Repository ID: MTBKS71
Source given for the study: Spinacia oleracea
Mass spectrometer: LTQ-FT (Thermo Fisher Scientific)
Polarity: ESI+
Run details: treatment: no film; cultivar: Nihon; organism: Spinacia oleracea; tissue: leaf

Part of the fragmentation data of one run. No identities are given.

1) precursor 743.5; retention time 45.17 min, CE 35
311.2|473
335.1|964
571.4|9999
607.5|524
608.5|665
609.3|563
644.9|343
646.3|302
650.3|422
655.7|306
656.5|381
693.6|1208
725.0|824

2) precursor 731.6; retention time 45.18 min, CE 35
589.4|1474
590.4|1260
654.4|1080
712.8|983
713.4|9999

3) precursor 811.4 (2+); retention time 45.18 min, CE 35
308.2|304
666.1|2173
667.0|360
680.1|6591
681.0|1150
722.4|1039
723.1|1297
727.7|624
736.5|9999
737.4|1777
788.1|1600
789.0|375
793.1|776
794.0|410
994.4|461
1065.4|928
1066.5|459
1164.5|1871
1165.5|1499
1166.5|474
1221.6|1076
1222.5|673

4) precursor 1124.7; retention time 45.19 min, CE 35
864.5|379
994.5|529
995.5|981
1038.5|662
1065.6|6362
1066.6|9999
1067.5|643
1096.6|348
1105.6|1224
1106.6|2988

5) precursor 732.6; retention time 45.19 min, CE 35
391.2|596
472.7|315
570.4|379
577.9|716
591.4|2971
607.6|453
655.3|4108
713.8|4440
714.6|9999

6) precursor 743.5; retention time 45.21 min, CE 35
315.2|651
317.3|331
335.3|663
571.4|9999
589.4|330
607.4|1023
646.7|1328
655.9|1583
678.9|368
693.4|1693
725.1|881
727.6|732
728.9|392

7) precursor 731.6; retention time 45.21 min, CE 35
590.5|871
606.7|517
654.4|1405
713.3|9999

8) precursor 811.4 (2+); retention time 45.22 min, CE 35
308.2|653
666.1|3525
666.9|878
671.1|570
680.0|9999
681.0|1952
722.3|1239
723.0|1621
727.6|778
728.7|464
736.2|7719
736.8|8417
737.5|2607
788.0|2361
788.9|962
792.8|578
793.5|1471
994.4|537
995.4|542
1065.4|1333
1066.5|920
1136.5|433
1164.4|3169
1165.4|2600
1166.4|696
1221.5|2055
1222.5|1171
1223.4|375

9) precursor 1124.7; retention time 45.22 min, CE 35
864.4|352
949.6|307
995.5|828
1038.6|665
1065.7|2707
1066.6|9999
1067.6|1011
1096.5|387
1105.8|561
1106.6|2754

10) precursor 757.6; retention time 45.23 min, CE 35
556.5|348
659.5|335
739.3|9999

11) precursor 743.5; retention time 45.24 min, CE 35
317.3|314
335.4|345
571.4|9999
607.5|525
609.2|453
647.1|453
655.7|2091
666.3|492
681.5|425
693.5|1759
715.3|327
725.2|673

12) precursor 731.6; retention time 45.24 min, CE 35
391.1|357
530.4|627
589.5|1368
590.5|1195
654.2|552
713.4|9999

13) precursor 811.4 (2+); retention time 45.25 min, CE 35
308.2|411
666.1|2075
666.9|403
680.0|7206
681.0|1555
722.3|768
723.0|1384
727.7|537
728.5|340
736.5|9999
737.4|2053
788.2|2058
793.1|804
794.0|425
994.2|442
995.4|433
1065.4|1039
1066.4|508
1164.4|2245
1165.4|1539
1166.4|439
1221.5|1125
1222.5|895
1223.5|319

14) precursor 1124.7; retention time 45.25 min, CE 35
864.5|335
995.5|817
1038.4|597
1065.7|2895
1066.6|9999
1067.6|866
1096.6|336
1106.4|3071

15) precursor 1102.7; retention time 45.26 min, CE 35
339.1|769
340.1|309
372.2|312
391.3|322
485.3|2186
486.2|2115
487.2|812
504.3|565
505.3|438
514.2|465
599.3|336
607.2|1167
608.2|1111
633.3|405
647.2|2702
648.3|2444
665.3|9999
666.4|8881
745.2|337
874.5|315
892.6|828
893.4|355
971.4|699
988.6|317
1043.3|465
1044.4|2146
1083.5|991
1084.5|3835

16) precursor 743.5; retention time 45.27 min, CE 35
311.2|765
317.4|390
335.4|320
571.5|9999
607.3|1068
608.2|697
656.0|1351
685.0|413
693.6|1237
694.5|542
722.6|654
725.0|807

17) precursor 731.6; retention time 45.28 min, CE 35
589.5|937
590.5|754
654.3|968
713.5|9999

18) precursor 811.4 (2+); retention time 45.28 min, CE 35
666.1|2912
666.9|498
679.8|3264
680.5|5258
722.6|2101
723.6|371
727.6|660
736.6|9999
737.4|2746
788.1|1614
789.0|440
793.2|738
794.0|419
994.4|478
995.4|303
1065.4|788
1066.4|709
1164.5|2040
1165.4|1643
1166.5|579
1221.5|1250
1222.5|944
1223.5|309

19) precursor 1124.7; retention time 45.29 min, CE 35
864.4|345
994.5|382
995.6|934
1038.6|699
1065.7|3144
1066.6|9999
1067.7|641
1096.6|361
1105.8|773
1106.6|2529

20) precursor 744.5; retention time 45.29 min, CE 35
269.3|316
312.3|812
351.8|1317
413.6|520
415.1|522
433.3|591
471.6|502
489.2|465
498.5|603
545.2|335
568.7|396
572.0|5327
572.6|9999
590.1|319
603.3|4919
607.1|978
610.2|392
646.3|654
656.7|2159
695.4|594
713.6|390
725.7|865
726.4|2186

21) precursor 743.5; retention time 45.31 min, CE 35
311.3|746
317.3|798
335.4|412
571.4|9999
601.7|370
607.2|1335
608.5|752
617.1|333
655.5|920
656.4|719
693.0|331
693.8|3093
725.0|596

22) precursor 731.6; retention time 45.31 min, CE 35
589.3|1872
590.2|564
654.2|1394
713.3|9999

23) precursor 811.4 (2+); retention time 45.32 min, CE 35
308.1|412
665.8|1741
666.4|1498
667.0|559
680.0|8959
680.9|2104
722.7|2624
723.7|523
727.6|737
728.4|417
736.2|5156
737.0|9999
780.4|371
788.2|2264
788.9|479
792.8|529
793.6|1182
994.4|803
995.4|458
1065.4|974
1066.4|988
1067.4|370
1164.4|1969
1165.5|1706
1166.5|654
1221.5|901
1222.5|1254
1223.5|420

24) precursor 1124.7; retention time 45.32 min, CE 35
863.5|377
864.4|312
994.5|779
995.5|821
1037.6|539
1038.6|652
1065.6|9569
1066.5|9999
1067.5|521
1095.5|325
1096.5|406
1105.5|2180
1106.6|2469

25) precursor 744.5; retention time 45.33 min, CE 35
311.2|579
516.3|410
543.3|387
572.2|9999
591.1|428
603.4|1064
608.5|463
645.5|639
646.8|806
656.4|513
685.4|1059
694.2|668

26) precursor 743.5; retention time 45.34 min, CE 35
243.3|322
311.3|1915
317.2|648
335.3|462
489.1|323
503.4|402
571.5|9999
581.7|381
589.5|582
607.3|609
608.3|697
646.9|1988
680.0|1087
684.6|1208
693.2|1438
694.1|1315
725.3|1260

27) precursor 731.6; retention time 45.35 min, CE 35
589.4|1049
590.5|1009
654.2|941
712.8|1216
713.4|9999

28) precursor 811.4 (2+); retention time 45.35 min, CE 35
665.8|1098
666.5|1283
680.1|6718
681.0|895
722.3|947
723.1|1183
727.3|313
728.0|518
736.5|9999
737.4|1461
788.0|1644
792.8|351
793.5|673
994.4|407
995.4|347
1065.4|760
1066.4|484
1164.4|1897
1165.4|1503
1166.4|385
1221.4|965
1222.5|781
1223.5|339

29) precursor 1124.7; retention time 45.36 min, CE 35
863.6|331
994.5|711
995.5|870
1037.5|449
1038.6|706
1065.5|8588
1066.5|9999
1067.6|560
1096.5|392
1105.6|1937
1106.6|2717

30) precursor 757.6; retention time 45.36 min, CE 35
556.6|461
680.1|507
739.3|9999

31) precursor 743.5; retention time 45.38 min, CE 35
311.2|841
335.3|436
552.4|492
571.4|9999
589.4|308
607.2|2217
608.3|304
684.8|380
693.3|1854
694.3|496
725.2|1153

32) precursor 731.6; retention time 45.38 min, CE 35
589.4|1514
590.5|773
654.4|1376
713.3|9999

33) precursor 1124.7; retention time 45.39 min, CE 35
864.4|319
994.5|335
995.5|817
1038.5|581
1065.6|3230
1066.6|9999
1067.5|649
1096.5|329
1105.6|785
1106.6|2624

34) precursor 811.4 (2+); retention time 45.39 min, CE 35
308.2|486
421.1|372
538.2|332
665.7|1741
666.4|2485
680.0|9257
681.0|2268
722.4|1688
723.0|1719
727.7|922
728.6|573
736.3|7148
736.9|9999
737.9|374
788.0|2951
788.9|812
792.7|564
793.5|1451
994.4|705
995.5|385
1065.5|1482
1066.5|976
1164.4|2746
1165.4|2790
1166.4|829
1221.4|1194
1222.5|1267
1223.5|349

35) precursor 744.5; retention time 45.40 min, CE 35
243.4|396
261.5|451
312.3|469
335.4|328
396.0|363
447.1|443
571.6|2024
572.5|9999
582.4|812
590.7|344
603.5|2221
608.4|321
609.1|491
648.0|351
656.9|1144
685.3|968
694.7|561
698.3|399
709.0|395
726.6|517

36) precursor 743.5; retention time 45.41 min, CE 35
311.4|524
315.0|398
317.3|729
335.2|362
456.4|332
571.4|9999
589.5|655
607.2|1163
608.3|572
609.3|588
655.8|581
656.6|423
666.2|437
693.3|1219
722.3|370
725.1|1163
727.4|384
728.1|415

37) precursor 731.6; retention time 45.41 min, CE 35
530.7|304
589.4|583
590.4|926
654.3|940
712.8|961
713.5|9999

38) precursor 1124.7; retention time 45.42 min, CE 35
994.7|366
995.5|721
1038.6|609
1065.5|2910
1066.5|9999
1067.6|724
1096.6|312
1105.6|754
1106.6|2368

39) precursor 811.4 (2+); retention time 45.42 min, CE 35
308.3|355
666.1|2467
667.0|525
680.1|7812
681.0|1477
722.3|591
723.0|1710
727.6|742
728.5|351
736.6|9999
737.5|2257
788.2|1852
789.1|370
793.1|743
794.0|616
994.2|445
995.3|375
1065.5|950
1066.5|851
1164.4|1588
1165.5|1655
1166.5|870
1221.4|744
1222.4|937
1223.5|345

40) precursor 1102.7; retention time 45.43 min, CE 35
339.2|1110
357.2|412
372.3|316
391.3|606
485.2|2824
486.2|2231
487.2|628
504.0|471
515.3|590
607.2|1163
608.2|947
619.3|434
647.3|3269
648.3|2949
664.6|332
665.2|9999
666.3|9916
745.3|386
874.3|386
891.3|823
892.3|879
893.3|1312
971.4|597
989.0|555
1043.2|735
1044.4|2206
1083.6|1240
1084.6|3586

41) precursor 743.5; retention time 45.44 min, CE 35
311.2|516
334.9|463
335.5|376
377.0|328
395.2|360
408.4|320
511.4|301
571.4|9999
606.1|335
607.3|1116
608.4|925
646.3|528
650.7|322
655.7|838
656.5|404
684.4|1310
693.2|923
693.8|2103
694.4|850
722.5|346
725.0|1221
728.3|309

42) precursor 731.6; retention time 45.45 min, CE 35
530.5|396
589.3|465
590.4|845
606.5|380
654.2|1760
713.3|9999
713.9|548

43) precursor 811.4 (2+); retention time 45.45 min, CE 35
308.2|442
657.5|381
665.6|828
666.3|3247
679.7|5595
680.4|6835
681.4|440
722.6|3703
723.5|746
727.7|1021
736.3|9398
737.0|9999
737.8|850
780.3|593
788.0|3188
788.9|446
793.2|1394
794.0|601
994.4|630
995.4|421
1065.5|1295
1066.4|840
1164.5|2939
1165.5|2284
1166.5|983
1221.5|1671
1222.5|1334
1223.5|385

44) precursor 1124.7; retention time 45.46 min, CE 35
864.5|351
994.6|462
995.6|800
1038.6|668
1065.5|4851
1066.6|9999
1067.5|673
1096.7|395
1105.7|1199
1106.6|2510

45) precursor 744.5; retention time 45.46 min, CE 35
299.5|413
311.6|973
312.5|406
315.2|1112
317.2|465
318.3|811
498.5|477
560.6|351
571.8|3820
572.5|9999
603.4|2137
606.8|312
610.4|480
656.6|843
681.3|499
684.8|1204
688.2|400
708.1|465
725.6|466

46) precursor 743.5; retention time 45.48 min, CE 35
311.3|961
315.3|406
335.2|413
515.5|317
571.4|9999
589.3|362
607.3|1444
608.3|328
656.0|936
693.4|1036
701.3|518
707.2|429
725.1|989

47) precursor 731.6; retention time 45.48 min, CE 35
309.2|310
589.2|640
590.4|1069
654.4|1345
712.9|3044
713.5|9999

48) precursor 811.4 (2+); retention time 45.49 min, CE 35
657.7|302
666.1|2505
667.0|308
679.8|3283
680.5|5004
722.6|1833
723.5|417
727.7|615
728.6|365
736.6|9999
737.4|2325
787.8|738
788.4|893
793.1|982
794.0|388
994.3|465
1065.4|790
1066.4|717
1164.4|1878
1165.5|1418
1166.4|396
1221.5|992
1222.4|742
1223.5|326

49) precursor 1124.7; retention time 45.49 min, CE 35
863.4|407
864.4|374
994.5|745
995.6|850
1037.6|443
1038.6|533
1065.6|7836
1066.5|9999
1067.6|602
1096.7|377
1105.6|1764
1106.6|2585

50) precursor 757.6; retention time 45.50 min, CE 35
556.4|379
739.2|9999

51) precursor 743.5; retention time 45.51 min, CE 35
311.2|407
315.4|314
317.2|526
571.3|9999
589.7|609
602.4|397
607.2|584
608.0|420
655.9|1623
692.8|341
693.9|715
722.0|367
725.1|944
